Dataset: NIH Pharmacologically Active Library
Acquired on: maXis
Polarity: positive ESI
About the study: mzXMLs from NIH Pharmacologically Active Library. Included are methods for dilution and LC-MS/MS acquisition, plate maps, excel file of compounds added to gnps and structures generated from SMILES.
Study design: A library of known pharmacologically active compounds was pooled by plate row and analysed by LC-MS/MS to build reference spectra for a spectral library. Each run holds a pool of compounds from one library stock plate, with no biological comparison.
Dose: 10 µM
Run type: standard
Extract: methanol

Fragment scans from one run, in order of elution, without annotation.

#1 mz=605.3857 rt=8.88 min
603.447:37 603.406:35 603.050:20 602.434:22 602.371:20 601.872:25 601.497:23 589.467:23 563.430:29 539.406:23 538.401:41 537.391:100 535.294:22 534.493:18 533.334:22 495.260:25 491.308:30 452.237:22 437.133:21 433.189:20 425.297:18 383.362:19 374.232:19 299.072:22 295.329:21 258.104:22 254.170:27 230.948:19 229.001:26 220.170:24 147.100:19 135.100:29 134.100:28 128.075:27 122.099:39 98.985:24

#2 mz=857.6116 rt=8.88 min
855.901:13 837.099:11 812.568:14 811.557:13 787.481:14 759.443:11 757.510:21 756.506:46 755.501:100 727.505:15 710.893:12 655.832:12 643.379:14 591.401:11 586.831:10 554.377:13 540.214:10 477.297:11 471.359:12 470.331:11 398.436:13 372.309:12 371.212:14 337.148:10 304.306:16 300.192:11 278.146:15 243.056:11 199.126:14 198.177:13 197.111:13 177.153:12 176.140:13 143.013:12 115.075:11 53.078:11

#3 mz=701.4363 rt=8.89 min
701.438:21 699.465:17 698.477:16 664.342:20 647.385:22 647.354:16 646.441:20 646.375:44 646.336:18 645.367:100 644.353:45 630.320:15 629.352:14 629.320:12 614.718:13 601.320:12 592.403:15 592.369:12 591.386:20 590.303:18 589.307:56 574.315:13 549.132:13 465.350:13 439.213:24 398.273:14 383.135:31 367.143:16 342.103:14 334.059:13 331.333:12 194.993:11 181.053:13 172.114:13 158.962:14 107.078:12

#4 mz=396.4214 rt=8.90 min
396.421:100 394.240:12 382.980:13 340.356:25 312.981:8 310.258:10 308.182:8 298.168:12 292.191:13 285.300:19 284.295:23 274.151:9 270.188:9 267.297:9 265.138:9 258.190:13 254.942:9 254.249:7 251.774:11 244.168:8 243.145:13 233.118:9 224.145:8 201.161:7 196.120:12 187.133:8 186.120:7 180.175:7 171.102:7 149.137:13 144.141:26 138.128:10 130.156:28 130.119:9 128.141:8 63.023:9

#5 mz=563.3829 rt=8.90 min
561.481:31 561.396:100 560.469:55 560.389:32 548.498:27 539.266:34 523.457:31 523.393:85 522.469:30 521.388:43 520.375:32 509.701:39 505.347:30 488.748:38 487.319:38 482.162:27 453.338:40 441.212:30 390.211:35 311.317:30 310.316:76 282.272:33 263.132:42 256.214:35 253.159:30 233.088:37 229.142:35 229.103:36 228.095:42 174.128:39 163.109:50 158.957:44 125.139:47 123.121:45

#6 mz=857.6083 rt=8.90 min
856.076:10 854.580:10 853.574:10 816.105:8 814.579:10 813.575:13 794.564:9 758.522:12 758.472:12 757.512:38 757.371:9 756.501:47 755.500:100 754.469:11 753.459:14 753.159:9 733.349:11 727.512:11 701.467:11 699.434:15 652.391:8 625.423:9 582.380:11 567.339:9 551.092:11 538.397:10 537.412:17 450.301:9 364.208:10 332.334:8 250.175:9 228.203:9 200.121:10 199.136:13 143.015:11 136.082:9

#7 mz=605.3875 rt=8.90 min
603.543:11 603.437:15 603.391:13 602.471:11 591.522:9 586.411:12 570.348:14 567.467:10 566.481:14 565.445:12 563.416:10 560.302:10 550.359:9 539.396:17 538.891:10 538.399:47 537.391:100 537.114:9 528.592:10 517.364:10 508.067:9 455.400:9 364.189:9 345.132:9 321.328:13 307.191:10 303.196:11 296.328:10 296.301:14 246.190:10 236.069:9 232.177:12 174.138:13 158.962:9 131.166:15 122.094:25

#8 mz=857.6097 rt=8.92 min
855.896:10 854.564:12 853.597:24 814.591:12 812.578:20 782.843:13 775.000:10 757.515:35 756.505:59 755.490:100 754.498:9 753.494:9 744.511:11 729.531:10 727.501:10 702.435:14 701.432:19 689.083:9 679.493:11 654.416:13 545.426:9 537.382:12 461.126:9 400.337:10 346.252:11 343.227:9 340.368:9 288.173:9 277.138:9 257.107:9 243.131:19 236.991:10 234.034:10 219.178:9 199.120:9 159.115:10

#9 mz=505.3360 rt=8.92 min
505.334:100 503.428:15 503.318:27 502.439:13 473.470:12 467.309:15 465.312:10 465.157:11 455.252:16 439.362:10 432.311:12 406.353:12 400.775:16 393.099:13 383.362:12 328.975:13 316.313:10 294.126:14 289.144:12 262.242:10 257.155:13 243.127:16 235.138:18 223.151:14 213.215:13 191.177:12 189.162:15 187.101:12 177.159:10 165.167:11 149.134:18 143.003:13 121.105:13 118.146:13 118.023:13 94.926:10

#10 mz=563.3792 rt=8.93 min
563.375:100 561.533:8 561.395:28 561.333:7 547.534:7 529.228:7 526.544:8 525.406:6 516.685:8 496.332:10 491.418:6 460.793:9 432.282:7 432.104:11 419.386:8 371.166:9 362.172:7 359.129:8 333.187:12 327.346:7 318.714:7 311.305:8 311.240:10 310.312:11 298.357:9 282.274:9 282.141:6 249.125:6 249.078:6 241.191:8 237.966:6 226.949:7 204.142:7 153.056:6 143.096:8 112.013:6

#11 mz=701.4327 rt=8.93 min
701.432:46 699.714:38 699.457:35 698.125:33 666.395:27 647.374:26 646.368:100 645.365:82 644.347:34 589.295:49 565.421:32 554.874:28 534.525:29 512.441:27 496.267:35 492.407:30 481.254:26 459.183:29 416.308:28 362.918:34 356.069:28 355.090:31 338.347:38 235.064:36 227.045:28 187.074:27 185.019:33 181.061:31 164.156:28 157.118:26 146.097:25 122.094:35 117.089:28 117.067:29 107.105:26 68.922:28

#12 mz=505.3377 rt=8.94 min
505.335:100 503.582:11 503.433:23 503.346:14 503.314:13 503.225:10 502.401:25 500.909:17 468.318:10 467.335:11 465.315:15 463.288:13 457.348:13 421.223:16 407.184:15 390.932:10 389.257:16 371.151:13 352.208:11 332.149:17 290.018:14 280.145:16 260.906:13 221.225:13 217.092:11 212.826:16 192.036:19 187.161:18 184.894:10 175.953:15 171.087:19 153.071:13 109.914:18 107.087:13 79.030:18 66.089:16

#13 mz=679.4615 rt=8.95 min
679.459:100 677.912:13 677.468:16 677.428:42 677.347:13 676.736:11 676.468:15 659.773:12 647.389:10 642.401:12 621.527:11 597.326:11 581.473:13 567.324:19 538.387:13 537.401:28 525.303:11 511.265:10 508.372:10 497.295:14 496.248:11 495.274:11 440.034:11 439.183:10 390.263:11 342.365:14 340.362:10 267.115:13 226.961:12 208.973:12 205.189:10 204.133:10 122.106:11 121.107:15 120.062:13 98.070:14

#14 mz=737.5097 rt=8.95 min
737.501:100 735.482:27 735.447:19 735.124:19 734.682:16 734.554:18 734.466:15 727.487:16 723.461:16 721.231:20 701.431:17 699.454:16 677.446:15 649.482:19 623.414:17 604.410:15 589.013:22 554.889:18 551.324:24 519.390:21 454.259:20 424.513:19 420.937:17 411.238:24 409.770:24 372.236:16 362.835:23 323.250:19 251.143:19 244.134:16 204.071:22 173.076:24 155.072:15 152.102:14 122.095:15 72.016:17

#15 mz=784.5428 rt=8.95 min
782.883:14 782.474:13 765.197:12 709.339:13 686.427:12 685.301:11 663.521:12 663.462:15 608.399:13 571.381:13 566.411:12 551.337:17 515.347:12 495.238:14 447.367:12 377.976:12 371.672:12 348.810:11 329.203:12 322.867:12 307.886:14 284.063:14 270.984:12 226.955:11 207.032:11 159.975:20 129.983:13 124.092:21 123.090:28 122.096:100 122.051:14 121.107:17 108.082:13 107.072:12 88.057:14 82.914:13

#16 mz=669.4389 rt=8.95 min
667.814:94 667.567:68 667.450:63 667.318:49 667.269:49 667.120:85 666.868:72 666.416:53 665.373:47 632.489:56 630.501:63 629.507:63 610.497:56 579.560:74 568.369:56 548.498:50 538.395:57 537.387:54 531.305:54 525.298:46 524.295:63 498.272:68 415.280:65 368.177:81 320.886:78 312.274:47 311.305:57 287.147:76 283.261:100 265.965:69 238.252:51 233.188:78 213.102:53 186.136:60 182.118:74 122.097:91

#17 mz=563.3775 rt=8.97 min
563.377:100 561.500:15 561.398:48 560.458:12 547.240:10 524.414:10 523.406:10 521.437:13 521.345:10 505.294:10 501.320:10 496.501:12 494.516:10 484.284:12 467.465:11 454.819:9 439.997:12 402.303:10 393.991:14 389.253:10 370.231:11 355.154:10 335.987:10 310.313:19 273.157:11 234.113:13 226.944:9 183.094:21 179.100:10 177.119:15 158.970:11 148.111:10 143.015:14 135.137:11 123.126:11 122.095:19

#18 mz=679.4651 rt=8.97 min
679.459:100 677.808:18 677.510:19 677.444:21 676.965:17 676.516:12 669.916:15 636.934:12 622.417:14 619.500:17 611.382:18 602.508:13 552.341:16 537.401:12 537.318:11 524.336:11 495.266:25 493.228:13 455.192:18 434.026:19 418.209:14 410.294:13 405.206:14 384.169:12 363.161:11 355.079:12 331.167:17 283.255:13 269.227:14 265.174:11 207.075:11 165.159:14 158.118:14 147.081:12 135.003:18 55.078:13

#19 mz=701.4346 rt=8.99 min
701.429:49 699.491:20 699.452:23 698.656:10 698.177:15 688.028:10 646.373:62 645.365:100 618.356:11 589.309:19 579.458:10 576.191:13 565.142:10 557.348:11 537.405:18 498.282:13 498.143:10 497.284:15 496.259:10 492.588:10 453.300:9 450.846:14 426.697:10 367.154:10 364.216:14 339.117:10 337.232:10 278.910:10 243.136:10 229.170:13 228.154:13 226.948:31 223.062:9 207.055:9 158.959:10 149.096:11

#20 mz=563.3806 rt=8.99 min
563.375:100 561.399:34 561.259:13 552.042:15 527.298:13 524.402:12 523.398:19 522.401:12 521.374:15 517.024:12 515.338:16 467.801:14 450.174:11 447.290:11 431.405:14 419.337:13 409.383:13 359.884:12 336.220:15 313.181:14 312.189:16 310.321:13 309.326:12 295.226:14 280.315:13 262.210:15 248.143:15 227.122:12 226.951:22 199.061:18 175.140:11 158.961:24 148.925:14 127.086:13 117.022:15 107.074:13

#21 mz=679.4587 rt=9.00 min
679.455:100 677.759:11 677.455:14 677.310:14 674.961:10 655.547:10 625.135:10 592.486:11 568.312:10 567.353:10 567.320:11 551.312:10 538.337:11 537.419:11 511.262:10 495.261:10 494.436:10 494.291:10 467.826:10 467.220:11 457.196:13 441.388:11 437.229:10 409.150:10 383.140:10 361.150:11 339.102:11 303.217:10 292.116:11 221.083:10 216.099:10 158.957:9 137.008:12 135.114:13 134.095:10 61.023:11

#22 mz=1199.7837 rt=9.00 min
1199.770:100 1197.744:15 1197.660:7 1078.293:8 1011.996:7 923.568:8 922.581:7 921.584:11 920.557:7 899.579:7 898.483:8 893.001:8 862.634:7 775.028:7 730.298:7 729.307:11 686.441:12 685.427:15 664.459:8 619.286:8 592.814:7 590.806:7 566.221:9 539.402:9 538.427:10 538.387:23 537.525:8 537.391:39 529.874:8 468.093:8 453.902:7 375.010:8 354.902:7 294.939:7 219.175:9 88.078:7

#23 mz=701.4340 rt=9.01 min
701.429:100 699.487:20 699.442:23 699.229:11 698.991:18 698.483:12 662.526:10 647.370:19 646.371:76 645.487:10 645.369:79 645.071:10 623.424:10 590.288:11 505.325:10 495.276:11 481.253:16 479.251:20 447.215:10 434.378:11 403.293:10 381.676:11 381.357:10 381.190:12 356.171:11 355.132:14 355.070:12 332.210:10 281.069:10 244.146:10 235.238:10 226.951:30 191.179:10 158.961:12 149.091:13 145.958:10

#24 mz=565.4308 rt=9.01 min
565.436:70 563.855:14 563.540:13 563.373:100 562.396:16 561.358:16 540.265:16 528.437:13 526.411:21 525.409:35 525.175:15 523.383:18 501.462:13 498.370:15 459.013:16 446.987:14 411.379:14 309.330:13 301.138:13 292.123:15 282.276:21 282.244:16 282.184:14 242.119:14 226.952:43 226.886:19 215.085:15 214.160:13 212.974:16 205.070:13 159.120:20 158.966:57 147.097:15 123.115:13 108.086:17 106.070:16

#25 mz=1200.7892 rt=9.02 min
1200.781:100 1198.750:27 1197.769:42 1197.652:15 1143.797:12 1055.967:12 921.584:21 900.696:10 899.591:10 862.371:11 733.420:14 685.430:17 645.375:10 637.416:13 605.893:12 589.843:11 560.486:10 539.369:10 537.617:10 537.387:45 535.441:13 488.850:12 485.879:10 439.074:12 415.178:10 413.295:11 376.024:11 355.108:10 319.084:13 312.942:12 301.172:12 265.955:10 260.170:12 228.143:12 220.184:13 219.176:37

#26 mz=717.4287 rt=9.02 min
714.960:11 714.511:22 714.466:19 713.472:13 669.470:12 661.395:12 648.331:12 641.936:12 595.483:13 594.842:12 583.336:13 562.354:12 538.259:13 499.280:17 498.281:36 497.279:100 495.224:12 482.809:12 463.364:13 442.295:14 441.216:22 401.074:12 397.285:18 365.155:13 333.169:18 324.048:12 229.143:12 228.149:11 226.956:13 221.160:12 191.174:15 191.119:15 189.113:14 172.135:15 158.960:11 129.122:13

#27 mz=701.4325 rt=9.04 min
701.431:81 699.463:45 698.970:21 698.481:29 677.798:15 647.368:14 646.371:31 645.365:100 629.343:15 624.543:12 618.383:22 617.360:15 612.500:12 601.292:15 589.311:13 566.534:13 560.439:13 439.458:12 423.206:13 359.018:15 320.847:15 313.182:12 266.212:13 265.966:14 235.058:13 228.148:30 226.951:33 220.131:12 193.160:12 184.884:17 183.113:14 168.006:13 164.140:12 158.964:14 137.050:16 107.964:14

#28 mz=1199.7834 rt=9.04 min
1199.772:100 1197.736:16 1196.735:13 1195.771:13 1142.808:8 922.593:8 886.838:7 842.435:7 789.126:8 786.372:7 785.574:7 731.432:7 686.426:6 676.355:7 674.790:6 660.816:10 565.246:7 564.222:11 539.394:7 538.425:6 537.390:19 502.006:6 472.249:9 447.893:6 393.916:7 368.907:7 356.073:6 295.076:6 228.104:7 226.950:7 219.173:8 204.107:7 191.014:7 161.059:8 147.963:6 108.026:8

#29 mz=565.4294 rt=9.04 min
565.425:100 563.376:89 550.529:18 525.467:22 525.404:15 523.476:18 523.459:15 523.395:30 522.410:15 521.382:17 511.496:15 496.882:19 496.430:18 487.412:16 475.303:19 455.192:17 439.784:19 377.133:20 343.311:17 339.095:15 327.328:15 315.178:20 307.100:16 290.984:16 282.271:16 242.950:15 226.955:63 199.137:14 158.966:58 145.826:15 133.118:21 130.986:14 129.075:14 128.138:20 122.095:25 91.973:20

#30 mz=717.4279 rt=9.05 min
715.497:9 714.987:8 714.480:9 692.714:9 673.318:7 655.415:7 645.329:8 597.530:9 534.581:8 516.292:9 515.293:8 498.348:8 498.285:44 497.277:100 496.266:8 442.218:7 441.224:22 434.267:9 419.219:8 397.272:12 385.129:8 328.239:8 319.120:7 309.127:7 301.058:8 285.198:8 258.165:7 238.906:7 228.148:12 226.954:12 190.165:7 176.066:8 173.116:9 132.982:7 129.990:9 71.032:8

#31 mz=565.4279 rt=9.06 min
565.429:98 563.857:15 563.427:17 563.375:100 562.849:15 558.735:15 547.724:14 525.406:19 524.532:18 523.385:19 522.400:14 521.384:17 495.278:16 473.366:14 453.224:16 438.378:14 393.339:15 392.219:17 341.113:21 311.314:14 310.307:14 303.231:14 278.156:14 267.154:14 265.134:15 226.952:27 225.781:18 225.156:15 216.175:18 184.900:17 165.088:17 148.120:16 144.086:16 110.106:16 106.065:18 104.994:14

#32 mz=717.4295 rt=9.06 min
717.432:30 715.490:10 715.433:15 714.213:10 713.490:11 662.419:11 661.374:9 655.893:9 645.349:10 641.931:12 575.346:13 508.328:10 500.291:9 499.283:14 498.277:60 497.362:17 497.274:100 497.157:11 457.271:10 443.228:11 442.222:12 441.215:24 412.716:10 330.899:9 228.145:13 226.952:20 214.172:11 189.146:10 188.110:9 185.092:11 184.110:11 167.122:9 158.971:9 151.116:26 131.052:9 111.082:11

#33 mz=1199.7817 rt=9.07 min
1199.768:100 1197.860:9 1197.784:41 1197.737:34 1197.598:8 1196.743:13 995.909:8 921.578:11 897.586:9 880.454:8 877.805:9 842.431:8 832.849:9 788.338:8 733.395:8 731.405:8 730.267:9 685.462:7 569.370:8 563.257:8 541.723:7 538.399:7 537.409:12 510.861:7 469.964:9 357.065:8 346.146:10 345.243:8 313.179:10 299.079:9 286.921:8 265.979:10 265.961:7 226.949:11 220.182:8 219.173:15

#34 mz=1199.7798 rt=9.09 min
1199.769:100 1197.757:48 1196.733:20 1171.780:13 1142.002:12 897.581:11 867.042:11 730.292:12 685.434:18 676.349:15 675.349:20 580.945:11 573.176:12 563.473:11 554.382:18 538.387:11 537.402:36 522.820:11 458.293:18 451.104:11 430.934:12 430.905:13 428.125:13 415.187:12 393.126:12 391.097:17 345.236:13 313.869:12 313.167:11 265.965:13 260.171:14 259.167:22 244.930:13 227.090:14 226.946:20 181.093:12

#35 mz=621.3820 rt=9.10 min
618.421:18 605.428:19 599.488:18 582.498:15 582.464:28 581.452:23 580.456:19 578.344:14 554.405:16 554.369:15 553.392:32 552.449:14 538.855:17 534.319:23 529.811:22 446.315:16 397.055:14 352.829:16 340.357:19 313.176:100 312.175:17 311.300:17 296.291:15 242.954:31 240.951:15 238.163:15 222.952:19 218.114:18 184.908:15 155.948:15 142.010:18 140.148:16 110.920:16 94.066:18 58.041:15 51.052:16

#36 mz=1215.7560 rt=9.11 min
1215.743:100 1212.724:24 1211.920:18 1200.488:18 1149.642:18 1080.296:28 986.680:17 736.728:20 726.066:21 687.429:19 685.428:18 576.545:24 576.163:20 556.555:22 555.376:19 554.453:18 554.405:26 553.385:71 537.386:21 520.861:21 481.870:18 445.512:24 429.086:25 355.082:17 314.190:18 313.185:47 306.944:20 299.062:37 296.939:18 265.865:22 263.197:29 226.950:20 225.034:20 158.968:19 97.062:20 96.111:22

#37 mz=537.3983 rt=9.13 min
537.394:100 535.304:23 513.627:35 513.140:27 497.382:24 497.283:18 495.358:31 494.353:19 493.353:20 488.331:25 479.317:21 370.200:22 370.082:18 363.821:23 363.146:24 321.174:21 318.801:19 295.251:19 282.268:23 267.096:23 258.187:22 248.249:20 242.888:20 238.903:25 234.948:22 216.775:19 213.168:27 206.157:18 205.016:18 203.179:18 197.984:19 175.969:20 151.149:20 143.082:22 135.118:22 70.016:20

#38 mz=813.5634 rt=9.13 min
813.559:100 811.564:37 811.444:27 810.989:28 802.557:26 755.713:22 753.493:22 749.532:28 744.734:23 713.379:28 700.414:30 685.436:40 665.691:23 540.788:27 478.725:26 474.800:31 473.431:22 445.264:28 442.890:30 440.786:24 429.873:32 402.934:22 389.952:24 350.216:28 343.858:26 336.867:28 330.240:30 326.849:23 309.894:34 271.164:24 270.110:28 252.795:23 226.945:26 197.150:22 148.113:33 122.097:28

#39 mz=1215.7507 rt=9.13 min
1215.747:100 1213.740:50 1161.767:23 881.814:19 758.133:19 685.456:33 629.711:23 615.148:22 603.515:20 593.809:23 587.589:18 583.865:19 555.400:21 553.396:83 552.416:18 551.219:23 549.468:18 540.649:19 537.387:20 497.291:17 485.279:22 437.204:19 416.059:18 415.033:18 360.024:27 339.143:21 334.799:23 313.171:33 285.003:20 255.101:19 226.948:19 205.081:23 170.892:22 158.967:21 145.963:22 116.111:17

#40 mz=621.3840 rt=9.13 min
619.412:100 605.149:60 585.583:55 581.497:60 577.353:54 563.383:57 554.565:60 553.372:63 540.043:68 450.331:55 429.193:55 403.058:58 355.259:80 340.372:69 330.884:62 313.347:52 313.182:58 309.214:62 295.100:55 277.215:54 277.181:55 273.127:75 255.995:60 255.152:60 242.966:63 226.952:66 208.999:60 187.145:63 187.028:63 173.090:55 144.928:68 122.145:69 102.090:55 94.062:80 77.096:62 64.966:57
